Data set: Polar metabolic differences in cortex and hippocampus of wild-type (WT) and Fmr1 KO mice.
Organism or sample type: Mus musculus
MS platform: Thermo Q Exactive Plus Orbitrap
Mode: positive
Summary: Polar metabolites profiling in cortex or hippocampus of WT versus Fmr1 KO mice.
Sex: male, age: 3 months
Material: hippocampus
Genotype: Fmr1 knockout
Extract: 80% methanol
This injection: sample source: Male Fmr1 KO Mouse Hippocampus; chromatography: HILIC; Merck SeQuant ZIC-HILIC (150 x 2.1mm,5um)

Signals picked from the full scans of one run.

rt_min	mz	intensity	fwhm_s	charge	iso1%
10.92	883.894	8.0e4	10	-	-
10.92	168.990	8.0e4	19	-	-
10.92	241.155	6.5e4	23	-	-
10.92	339.264	6.3e4	23	-	-
10.92	259.092	5.9e4	12	-	-
10.94	417.377	1.1e5	139	-	-
10.94	205.155	4.9e4	15	-	-
10.94	286.238	4.9e4	10	-	-
10.96	375.223	1.3e5	16	-	-
10.96	689.123	9.4e4	29	-	-
10.96	107.071	7.9e4	58	-	-
10.96	116.107	7.5e4	51	-	-
10.96	166.086	5.4e4	18	-	-
10.99	95.086	6.2e4	35	-	-
11.01	188.116	1.9e5	15	-	-
11.01	298.187	1.9e5	19	-	-
11.01	125.071	5.7e4	7	-	-
11.04	263.087	3.1e5	20	-	-
11.04	245.077	2.9e5	19	-	-
11.04	259.021	1.4e5	20	-	-
11.04	885.105	8.2e4	7	-	-
11.04	133.101	6.3e4	25	-	-
11.04	114.128	6.3e4	10	-	-
11.04	271.053	5.7e4	7	-	-
11.04	142.086	4.7e4	7	-	-
11.06	249.072	2.8e5	19	-	-
11.06	466.014	2.6e5	22	-	-
11.06	237.164	1.3e5	157	-	-
11.09	103.087	1.6e5	29	-	-
11.09	989.818	1.2e5	26	-	-
11.09	884.316	1.2e5	15	-	-
11.09	109.101	5.0e4	18	-	-
11.11	934.884	1.4e5	22	-	-
11.11	800.618	1.1e5	15	-	-
11.11	125.038	9.6e4	61	-	-
11.13	152.057	3.0e5	26	-	-
11.13	266.966	9.8e4	32	-	-
11.13	989.702	8.5e4	7	-	-
11.13	936.051	8.4e4	12	2	84
11.13	127.039	8.0e4	19	-	-
11.16	987.819	2.4e5	22	-	-
11.16	988.231	1.9e5	28	-	-
11.16	840.349	1.7e5	9	-	-
11.16	883.576	1.6e5	23	-	-
11.16	934.330	1.4e5	22	-	-
11.16	885.998	1.1e5	28	-	-
11.16	987.230	9.8e4	18	-	-
11.16	101.060	8.2e4	68	-	-
11.16	178.035	5.9e4	16	-	-
11.16	400.970	5.5e4	12	-	-
11.18	932.940	3.2e5	9	-	-
11.18	987.465	3.0e5	9	-	-
11.18	987.761	2.3e5	20	-	-
11.18	936.109	2.1e5	9	-	-
11.18	991.232	1.8e5	10	-	-
11.18	985.934	1.2e5	19	-	-
11.18	164.128	1.2e5	34	-	-
11.18	883.736	1.1e5	15	-	-
11.18	935.385	1.0e5	16	-	-
11.18	991.468	9.2e4	23	-	-
11.18	338.030	5.2e4	13	-	-
11.21	987.525	2.9e5	19	-	-
11.21	840.700	2.3e5	16	-	-
11.21	883.892	2.0e5	9	-	-
11.21	840.299	2.0e5	28	2	110
11.21	985.758	1.7e5	20	-	-
11.21	883.629	1.6e5	15	-	-
11.21	883.945	1.3e5	12	-	-
11.21	83.015	4.7e4	7	-	-
11.23	989.115	2.3e5	20	1	71
11.23	932.665	2.1e5	26	-	-
11.23	933.053	1.8e5	28	-	-
11.23	256.030	1.7e5	19	-	-
11.23	935.995	1.2e5	20	-	-
11.23	987.936	1.2e5	19	-	-
11.23	124.041	8.5e4	54	-	-
11.23	89.071	6.5e4	15	-	-
11.23	193.122	4.7e4	13	-	-
11.26	884.472	4.9e5	20	-	-
11.26	934.165	4.0e5	25	-	-
11.26	989.937	2.2e5	23	-	-
11.26	934.275	1.8e5	29	1	80
11.26	935.051	1.7e5	16	-	-
11.26	931.330	1.1e5	10	-	-
11.26	985.820	1.1e5	15	-	-
11.26	985.346	8.3e4	23	-	-
11.26	930.659	8.0e4	12	-	-
11.26	103.746	7.5e4	20	-	-
11.28	884.946	4.5e5	26	-	-
11.28	987.584	3.0e5	22	-	-
11.28	840.749	2.5e5	18	-	-
11.28	934.940	2.2e5	26	-	-
11.28	989.173	2.1e5	20	1	49
11.28	936.163	2.0e5	15	-	-
11.28	885.840	1.8e5	10	-	-
11.28	987.407	1.6e5	26	-	-
11.28	886.680	1.6e5	19	-	-
11.28	986.174	1.5e5	12	-	-
11.28	988.173	1.4e5	23	-	-
11.28	990.055	1.3e5	28	-	-
